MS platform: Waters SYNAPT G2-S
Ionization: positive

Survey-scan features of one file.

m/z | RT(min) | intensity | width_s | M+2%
226.176 | 11.17 | 1.1e3 | 26 | -
723.646 | 11.17 | 7.9e2 | 39 | -
403.143 | 11.17 | 6.9e2 | 10 | -
454.156 | 11.17 | 5.7e2 | 6 | -
385.140 | 11.19 | 2.4e3 | 36 | -
186.103 | 11.19 | 9.3e2 | 44 | -
288.082 | 11.21 | 2.0e3 | 35 | -
695.616 | 11.21 | 1.1e3 | 36 | -
752.625 | 11.21 | 8.5e2 | 26 | -
473.126 | 11.21 | 7.9e2 | 33 | -
401.113 | 11.22 | 2.4e3 | 42 | -
302.098 | 11.22 | 9.5e2 | 35 | -
692.587 | 11.22 | 9.5e2 | 27 | -
228.085 | 11.22 | 7.7e2 | 20 | -
667.575 | 11.22 | 7.6e2 | 39 | -
792.656 | 11.22 | 6.8e2 | 27 | -
739.610 | 11.24 | 1.0e3 | 17 | -
182.078 | 11.24 | 1.0e3 | 38 | -
692.592 | 11.24 | 8.3e2 | 12 | -
230.244 | 11.24 | 5.7e2 | 14 | -
430.153 | 11.26 | 1.6e3 | 35 | -
350.105 | 11.26 | 1.1e3 | 35 | -
652.558 | 11.26 | 8.3e2 | 38 | -
423.190 | 11.26 | 8.0e2 | 30 | -
346.304 | 11.26 | 6.2e2 | 16 | -
315.079 | 11.27 | 4.1e3 | 41 | -
402.091 | 11.27 | 2.7e3 | 36 | -
305.040 | 11.27 | 1.0e3 | 36 | -
300.110 | 11.27 | 8.2e2 | 9 | -
778.639 | 11.27 | 8.0e2 | 25 | -
240.228 | 11.27 | 7.9e2 | 35 | -
224.090 | 11.29 | 1.1e3 | 37 | -
457.152 | 11.29 | 7.0e2 | 35 | -
696.618 | 11.32 | 5.6e2 | 31 | -
471.174 | 11.34 | 8.3e2 | 36 | -
739.615 | 11.34 | 7.4e2 | 17 | -
666.574 | 11.35 | 2.2e3 | 53 | -
707.580 | 11.35 | 7.3e2 | 29 | -
681.564 | 11.37 | 1.3e3 | 27 | -
326.372 | 11.37 | 7.5e2 | 29 | -
265.111 | 11.39 | 3.0e3 | 35 | -
375.091 | 11.41 | 4.0e3 | 36 | -
231.062 | 11.41 | 2.1e3 | 29 | -
446.127 | 11.41 | 1.7e3 | 36 | -
213.070 | 11.41 | 1.3e3 | 38 | -
304.056 | 11.41 | 8.3e2 | 35 | -
295.125 | 11.41 | 7.7e2 | 36 | -
194.076 | 11.41 | 6.1e2 | 28 | -
287.087 | 11.42 | 1.0e3 | 27 | -
346.066 | 11.42 | 6.3e2 | 34 | -
289.066 | 11.44 | 2.0e3 | 37 | -
334.131 | 11.44 | 1.1e3 | 36 | -
209.150 | 11.44 | 6.5e2 | 39 | -
344.107 | 11.44 | 6.0e2 | 16 | -
186.055 | 11.44 | 5.6e2 | 32 | -
150.110 | 11.46 | 1.1e3 | 37 | -
403.093 | 11.46 | 7.3e2 | 17 | -
154.084 | 11.46 | 7.2e2 | 36 | -
136.059 | 11.47 | 2.3e3 | 38 | -
691.585 | 11.47 | 1.9e3 | 37 | -
310.126 | 11.47 | 1.6e3 | 36 | -
360.081 | 11.47 | 5.5e2 | 25 | -
359.118 | 11.49 | 4.1e3 | 35 | -
738.611 | 11.49 | 1.6e3 | 24 | -
487.148 | 11.49 | 6.7e2 | 36 | -
299.105 | 11.51 | 5.8e3 | 36 | -
386.117 | 11.51 | 1.9e3 | 36 | -
376.093 | 11.51 | 8.4e2 | 32 | -
339.367 | 11.51 | 6.0e2 | 45 | -
316.080 | 11.53 | 8.1e2 | 35 | -
294.168 | 11.54 | 8.8e2 | 44 | -
612.172 | 11.54 | 7.6e2 | 38 | -
149.024 | 11.54 | 7.1e2 | 38 | -
348.320 | 11.54 | 6.1e2 | 39 | -
611.173 | 11.56 | 9.7e2 | 31 | -
300.108 | 11.56 | 9.4e2 | 37 | -
431.154 | 11.56 | 6.6e2 | 11 | -
836.221 | 11.56 | 5.6e2 | 26 | -
346.125 | 11.59 | 6.1e2 | 18 | -
154.083 | 11.73 | 7.0e2 | 13 | -
739.617 | 11.81 | 6.8e2 | 27 | -
833.230 | 11.83 | 1.4e3 | 7 | -
835.224 | 11.98 | 6.6e2 | 62 | -
761.211 | 12.13 | 9.4e2 | 11 | -
681.568 | 12.13 | 6.8e2 | 8 | -
612.170 | 12.23 | 6.3e2 | 27 | -
399.242 | 12.23 | 6.1e2 | 18 | -
241.268 | 12.31 | 6.5e2 | 44 | -
753.632 | 12.31 | 5.8e2 | 5 | -
515.529 | 12.58 | 5.6e2 | 18 | -
832.234 | 12.85 | 7.1e2 | 5 | -
446.127 | 12.93 | 1.7e3 | 39 | -
430.153 | 12.93 | 1.7e3 | 39 | -
288.082 | 12.93 | 1.3e3 | 64 | -
334.133 | 12.93 | 9.5e2 | 9 | -
350.104 | 12.93 | 9.2e2 | 34 | -
302.098 | 12.93 | 8.7e2 | 25 | -
316.081 | 12.93 | 8.3e2 | 26 | -
300.108 | 12.93 | 7.9e2 | 42 | -
487.149 | 12.93 | 7.1e2 | 24 | -
778.641 | 12.93 | 6.7e2 | 41 | -
723.647 | 12.93 | 6.0e2 | 37 | -
695.616 | 12.95 | 8.2e2 | 15 | -
304.056 | 12.95 | 7.4e2 | 72 | -
473.127 | 12.95 | 6.7e2 | 7 | -
762.206 | 12.95 | 5.8e2 | 22 | -
360.120 | 12.97 | 6.3e2 | 32 | -
331.054 | 13.00 | 7.7e2 | 38 | -
362.362 | 13.02 | 1.4e3 | 59 | -
344.107 | 13.02 | 6.0e2 | 9 | -
278.097 | 13.02 | 5.9e2 | 20 | -
471.174 | 13.03 | 7.6e2 | 26 | -
739.612 | 13.07 | 6.4e2 | 29 | -
294.168 | 13.10 | 8.9e2 | 16 | -
651.554 | 13.12 | 1.3e3 | 45 | -
403.092 | 13.12 | 6.3e2 | 22 | -
305.042 | 13.14 | 5.9e2 | 7 | -
376.093 | 13.15 | 8.1e2 | 30 | -
305.039 | 13.15 | 7.4e2 | 21 | -
402.117 | 13.17 | 5.8e2 | 9 | -
334.130 | 13.20 | 8.7e2 | 14 | -
229.046 | 13.22 | 5.6e2 | 6 | -
149.023 | 13.34 | 6.6e2 | 27 | -
686.191 | 13.50 | 1.5e3 | 6 | -
186.053 | 13.50 | 5.7e2 | 8 | -
681.567 | 13.64 | 6.8e2 | 14 | -
268.298 | 13.66 | 7.2e2 | 7 | -
302.097 | 13.66 | 5.7e2 | 11 | -
762.201 | 13.69 | 6.2e2 | 11 | -
334.131 | 13.74 | 6.4e2 | 12 | -
613.168 | 13.82 | 5.7e2 | 15 | -
385.140 | 13.87 | 8.9e2 | 17 | -
752.630 | 13.87 | 8.4e2 | 8 | -
779.643 | 13.87 | 6.3e2 | 20 | -
764.625 | 13.89 | 4.1e3 | 22 | 17
738.610 | 13.91 | 2.0e3 | 22 | -
778.639 | 13.93 | 1.1e3 | 16 | -
752.622 | 13.96 | 8.7e2 | 17 | -
326.373 | 13.98 | 5.7e2 | 13 | -
758.207 | 14.01 | 3.4e4 | 16 | 55
792.656 | 14.01 | 1.0e3 | 20 | 19
681.568 | 14.01 | 1.0e3 | 7 | -
799.233 | 14.01 | 9.5e2 | 8 | 53
688.190 | 14.02 | 1.4e3 | 6 | -
779.134 | 14.02 | 6.9e2 | 12 | 65
326.959 | 14.02 | 6.0e2 | 7 | -
786.609 | 14.02 | 5.6e2 | 10 | -
766.511 | 14.07 | 8.4e2 | 23 | -
744.577 | 14.07 | 7.3e2 | 24 | -
331.055 | 14.07 | 6.7e2 | 29 | -
832.224 | 14.09 | 4.3e4 | 16 | 67
357.061 | 14.09 | 7.3e2 | 50 | -
422.464 | 14.11 | 6.9e2 | 22 | -
765.507 | 14.13 | 1.6e3 | 22 | -
727.551 | 14.13 | 1.1e3 | 20 | -
837.222 | 14.14 | 2.4e3 | 15 | -
516.531 | 14.14 | 1.1e3 | 19 | -
749.533 | 14.16 | 1.4e3 | 19 | 18
342.011 | 14.18 | 6.7e2 | 21 | -
728.549 | 14.18 | 6.0e2 | 7 | -
282.046 | 14.19 | 7.9e2 | 32 | -
537.153 | 14.21 | 7.8e2 | 6 | -
728.559 | 14.23 | 5.9e2 | 12 | -
266.994 | 14.27 | 8.9e2 | 36 | -
224.091 | 14.27 | 6.1e2 | 10 | -
341.011 | 14.29 | 1.7e3 | 82 | -
429.081 | 14.29 | 1.0e3 | 66 | -
652.557 | 14.31 | 6.2e2 | 25 | -
794.707 | 14.33 | 7.0e2 | 21 | -
542.554 | 14.34 | 7.5e2 | 27 | -
415.029 | 14.36 | 1.5e3 | 78 | -
326.960 | 14.36 | 1.1e3 | 35 | -
356.064 | 14.36 | 1.1e3 | 63 | -
800.609 | 14.36 | 8.1e2 | 41 | -
207.028 | 14.36 | 7.3e2 | 35 | -
677.569 | 14.36 | 6.0e2 | 51 | -
281.046 | 14.38 | 2.5e3 | 71 | -
400.977 | 14.39 | 6.5e2 | 19 | -
614.168 | 14.41 | 7.7e2 | 14 | -
221.080 | 14.41 | 6.3e2 | 30 | -
355.063 | 14.43 | 2.7e3 | 88 | -
782.708 | 14.43 | 6.6e2 | 25 | -
806.709 | 14.43 | 6.1e2 | 16 | -
315.082 | 14.45 | 6.6e2 | 7 | -
801.616 | 14.46 | 6.5e2 | 20 | -
820.723 | 14.46 | 6.4e2 | 21 | -
848.751 | 14.46 | 6.2e2 | 24 | -
603.523 | 14.48 | 7.2e2 | 39 | -
814.588 | 14.50 | 1.4e3 | 30 | -
822.737 | 14.50 | 8.5e2 | 23 | -
800.573 | 14.50 | 7.6e2 | 12 | -
268.973 | 14.51 | 6.4e2 | 33 | -
570.586 | 14.54 | 2.1e3 | 20 | -
692.588 | 14.54 | 2.0e3 | 97 | -
796.722 | 14.54 | 1.0e3 | 22 | -
808.723 | 14.54 | 8.3e2 | 19 | -
829.651 | 14.54 | 7.9e2 | 18 | -
823.740 | 14.54 | 7.7e2 | 9 | -
810.743 | 14.54 | 7.5e2 | 23 | -
836.752 | 14.54 | 7.5e2 | 13 | -
727.559 | 14.54 | 7.3e2 | 13 | -
845.678 | 14.54 | 7.2e2 | 20 | -
744.545 | 14.54 | 7.1e2 | 66 | -
815.637 | 14.54 | 6.9e2 | 8 | -
841.651 | 14.54 | 6.4e2 | 17 | -
831.667 | 14.54 | 6.2e2 | 32 | -
834.735 | 14.54 | 6.1e2 | 12 | -
774.557 | 14.54 | 5.9e2 | 15 | -
667.576 | 14.56 | 1.4e3 | 48 | -
522.587 | 14.58 | 1.7e3 | 23 | -
817.649 | 14.59 | 8.8e2 | 20 | -
824.753 | 14.59 | 6.5e2 | 34 | -
563.491 | 14.59 | 5.9e2 | 25 | -
570.589 | 14.61 | 1.2e3 | 7 | -
194.075 | 14.66 | 7.8e2 | 28 | -
843.662 | 14.66 | 6.9e2 | 11 | -
523.591 | 14.68 | 6.9e2 | 34 | -
810.732 | 14.68 | 5.9e2 | 13 | -
843.670 | 14.71 | 6.3e2 | 32 | -
800.599 | 14.77 | 5.8e2 | 17 | -
614.170 | 14.78 | 7.3e2 | 26 | -
550.618 | 14.81 | 1.4e4 | 45 | 9
651.554 | 14.81 | 2.3e3 | 71 | -
705.602 | 14.81 | 1.1e3 | 38 | -
704.528 | 14.81 | 5.9e2 | 13 | -
665.570 | 14.83 | 1.1e4 | 154 | -
614.163 | 14.86 | 5.6e2 | 7 | -
691.585 | 14.88 | 4.0e3 | 136 | -
355.362 | 14.88 | 1.3e3 | 59 | -
652.558 | 14.88 | 1.1e3 | 50 | -
815.596 | 14.93 | 6.2e2 | 21 | -
689.185 | 14.93 | 6.2e2 | 38 | -
749.535 | 14.95 | 6.0e2 | 23 | -
681.564 | 14.97 | 2.6e3 | 99 | 14
322.341 | 14.97 | 1.5e3 | 40 | -
693.595 | 14.97 | 8.1e2 | 51 | -
845.680 | 14.97 | 7.2e2 | 14 | -
339.367 | 14.98 | 3.8e3 | 57 | -
707.579 | 14.98 | 1.5e3 | 86 | -
278.096 | 14.98 | 5.7e2 | 88 | -
837.220 | 15.00 | 8.3e2 | 28 | -
386.116 | 15.00 | 7.3e2 | 31 | -
226.176 | 15.02 | 1.2e3 | 108 | -
705.598 | 15.03 | 9.1e2 | 70 | -
704.521 | 15.03 | 6.2e2 | 5 | -
614.165 | 15.08 | 7.1e2 | 7 | -
149.024 | 15.15 | 9.3e2 | 42 | -
295.123 | 15.18 | 7.5e2 | 18 | -
460.469 | 15.20 | 5.9e2 | 30 | -
150.110 | 15.22 | 1.4e3 | 166 | -
265.111 | 15.23 | 3.6e3 | 131 | -
221.081 | 15.23 | 6.1e2 | 56 | -
288.082 | 15.29 | 5.7e2 | 47 | -
792.653 | 15.30 | 7.1e2 | 9 | -
312.149 | 15.38 | 7.4e2 | 72 | -
294.068 | 15.38 | 6.3e2 | 87 | -
194.075 | 15.47 | 1.2e3 | 93 | -
708.583 | 15.47 | 6.3e2 | 23 | -
682.575 | 15.49 | 5.6e2 | 7 | -
779.135 | 15.59 | 5.9e2 | 11 | -
815.591 | 15.65 | 6.0e2 | 25 | -
688.187 | 15.70 | 2.0e3 | 189 | -
285.329 | 15.70 | 9.6e2 | 49 | -
570.589 | 15.70 | 8.4e2 | 10 | -
837.221 | 15.72 | 8.4e2 | 57 | -
258.274 | 15.75 | 7.1e2 | 35 | -
289.065 | 15.75 | 6.2e2 | 17 | -
800.231 | 15.79 | 5.9e2 | 24 | -
703.519 | 15.89 | 5.9e2 | 9 | -
241.268 | 15.90 | 1.2e3 | 128 | -
356.064 | 15.92 | 9.2e2 | 65 | -
530.519 | 15.95 | 6.3e2 | 37 | -
355.361 | 15.97 | 7.2e2 | 22 | -
348.319 | 15.99 | 6.0e2 | 35 | -
283.083 | 16.01 | 6.0e2 | 45 | -
401.209 | 16.06 | 8.2e2 | 74 | -
538.153 | 16.07 | 1.3e3 | 142 | -
614.169 | 16.11 | 9.6e2 | 90 | -
836.212 | 16.11 | 8.9e2 | 13 | -
474.458 | 16.13 | 5.9e2 | 15 | -
705.123 | 16.15 | 6.5e2 | 6 | -
764.624 | 16.15 | 6.3e2 | 19 | -
230.244 | 16.17 | 1.2e3 | 107 | -
814.588 | 16.17 | 8.4e2 | 17 | -
289.066 | 16.17 | 6.1e2 | 27 | -
281.084 | 16.19 | 5.0e3 | 178 | -
334.130 | 16.19 | 8.4e2 | 20 | -
169.131 | 16.21 | 9.3e2 | 107 | -
402.400 | 16.21 | 7.0e2 | 10 | -
792.657 | 16.24 | 6.5e2 | 18 | -
352.120 | 16.27 | 9.8e2 | 36 | -
779.136 | 16.27 | 8.1e2 | 36 | -
528.508 | 16.27 | 6.2e2 | 9 | -
209.150 | 16.29 | 9.6e2 | 19 | -
282.088 | 16.31 | 8.6e2 | 106 | -
423.191 | 16.33 | 1.3e3 | 47 | -
326.372 | 16.33 | 1.2e3 | 162 | -
331.055 | 16.34 | 9.2e2 | 54 | -
182.078 | 16.34 | 6.4e2 | 15 | -
359.117 | 16.34 | 6.1e2 | 53 | -
269.298 | 16.36 | 8.7e2 | 79 | -
780.135 | 16.36 | 6.8e2 | 22 | -
226.103 | 16.38 | 1.0e3 | 127 | -
194.150 | 16.38 | 8.6e2 | 123 | -
570.585 | 16.38 | 7.0e2 | 17 | -
687.188 | 16.40 | 4.1e3 | 233 | -
536.155 | 16.40 | 3.0e3 | 247 | -
613.171 | 16.40 | 2.5e3 | 118 | -
182.187 | 16.40 | 1.0e3 | 176 | -
703.525 | 16.40 | 7.7e2 | 34 | -
240.228 | 16.40 | 6.3e2 | 8 | -
130.157 | 16.42 | 7.1e2 | 14 | -
312.150 | 16.44 | 9.1e2 | 68 | -
705.600 | 16.44 | 8.8e2 | 13 | -
681.569 | 16.51 | 1.6e3 | 11 | -
392.239 | 16.51 | 9.4e2 | 95 | -
763.209 | 16.51 | 6.4e2 | 6 | -
460.470 | 16.56 | 7.4e2 | 100 | -
528.503 | 16.56 | 6.7e2 | 47 | -
837.217 | 16.60 | 7.0e2 | 19 | -
689.185 | 16.60 | 6.7e2 | 100 | -
334.133 | 16.65 | 5.6e2 | 8 | -
837.225 | 16.66 | 6.2e2 | 9 | -
799.224 | 16.66 | 5.8e2 | 7 | -
356.067 | 16.69 | 6.3e2 | 11 | -
763.209 | 16.73 | 7.7e2 | 11 | -
132.099 | 16.74 | 6.3e2 | 7 | -
614.170 | 16.80 | 1.0e3 | 74 | -
304.056 | 16.81 | 6.0e2 | 9 | -
403.094 | 16.85 | 6.1e2 | 27 | -
631.100 | 16.86 | 6.0e2 | 22 | -
763.213 | 16.88 | 5.8e2 | 7 | -
503.097 | 16.90 | 6.9e2 | 12 | -
611.173 | 16.96 | 7.7e3 | 228 | -
612.171 | 16.98 | 5.5e3 | 224 | -
814.590 | 17.06 | 6.0e2 | 34 | -
332.301 | 17.12 | 5.8e2 | 5 | -
403.101 | 17.23 | 8.0e2 | 7 | -
689.190 | 17.28 | 6.0e2 | 8 | -
539.153 | 17.28 | 6.0e2 | 30 | -
429.082 | 17.30 | 5.7e2 | 23 | -
837.220 | 17.32 | 6.1e2 | 39 | -
781.133 | 17.33 | 8.2e2 | 53 | -
386.116 | 17.33 | 5.6e2 | 26 | -
522.590 | 17.33 | 5.6e2 | 25 | -
610.172 | 17.35 | 1.3e4 | 245 | -
375.091 | 17.35 | 1.9e3 | 51 | -
836.229 | 17.35 | 1.3e3 | 10 | -
651.555 | 17.35 | 1.1e3 | 70 | -
681.564 | 17.37 | 2.1e3 | 113 | -
537.156 | 17.37 | 1.7e3 | 202 | -
130.157 | 17.37 | 1.1e3 | 56 | -
530.519 | 17.37 | 6.2e2 | 49 | -
350.105 | 17.38 | 2.0e3 | 115 | -
503.098 | 17.38 | 7.0e2 | 34 | -
402.090 | 17.40 | 1.7e3 | 104 | 19
446.127 | 17.42 | 5.9e2 | 22 | -
111.090 | 17.45 | 6.4e2 | 42 | -
422.465 | 17.45 | 6.0e2 | 23 | -
762.205 | 17.47 | 1.5e3 | 25 | -
388.386 | 17.50 | 1.8e3 | 208 | -
703.526 | 17.50 | 1.1e3 | 81 | -
170.126 | 17.52 | 5.5e2 | 29 | -
763.197 | 17.53 | 6.2e2 | 16 | -
780.145 | 17.53 | 5.7e2 | 13 | -
357.061 | 17.53 | 5.7e2 | 21 | -
538.157 | 17.57 | 8.2e2 | 9 | -
836.229 | 17.58 | 9.4e2 | 9 | -
488.501 | 17.58 | 5.7e2 | 31 | -
802.230 | 17.65 | 8.8e2 | 34 | -
799.232 | 17.77 | 2.7e3 | 64 | 56
139.912 | 17.77 | 7.4e2 | 21 | -
725.217 | 17.77 | 6.6e2 | 5 | -
423.155 | 17.78 | 6.4e2 | 56 | -
633.098 | 17.78 | 5.5e2 | 31 | -
366.402 | 17.87 | 6.2e2 | 33 | -
226.177 | 17.87 | 5.7e2 | 17 | -
631.101 | 17.90 | 1.1e3 | 56 | -
570.586 | 17.90 | 6.6e2 | 63 | -
403.101 | 17.94 | 7.3e2 | 10 | -
802.240 | 17.97 | 7.2e2 | 12 | -
632.100 | 17.99 | 6.1e2 | 22 | -
651.554 | 17.99 | 5.9e2 | 13 | -
112.894 | 18.01 | 1.0e3 | 110 | -
708.116 | 18.05 | 6.3e2 | 43 | -
352.120 | 18.17 | 6.1e2 | 41 | -
389.389 | 18.22 | 6.9e2 | 27 | -
781.135 | 18.24 | 1.3e3 | 65 | -
284.990 | 18.26 | 5.6e2 | 51 | -
707.117 | 18.32 | 1.6e3 | 57 | -
691.585 | 18.32 | 1.1e3 | 27 | -
762.212 | 18.32 | 6.2e2 | 6 | -
705.118 | 18.34 | 2.1e3 | 84 | -
176.872 | 18.37 | 3.1e3 | 77 | -
779.136 | 18.37 | 1.9e3 | 90 | -
269.017 | 18.37 | 5.7e2 | 56 | -
782.133 | 18.41 | 7.3e2 | 44 | -
706.119 | 18.42 | 1.5e3 | 61 | -
688.188 | 18.48 | 1.2e3 | 22 | -
780.136 | 18.49 | 1.5e3 | 70 | -
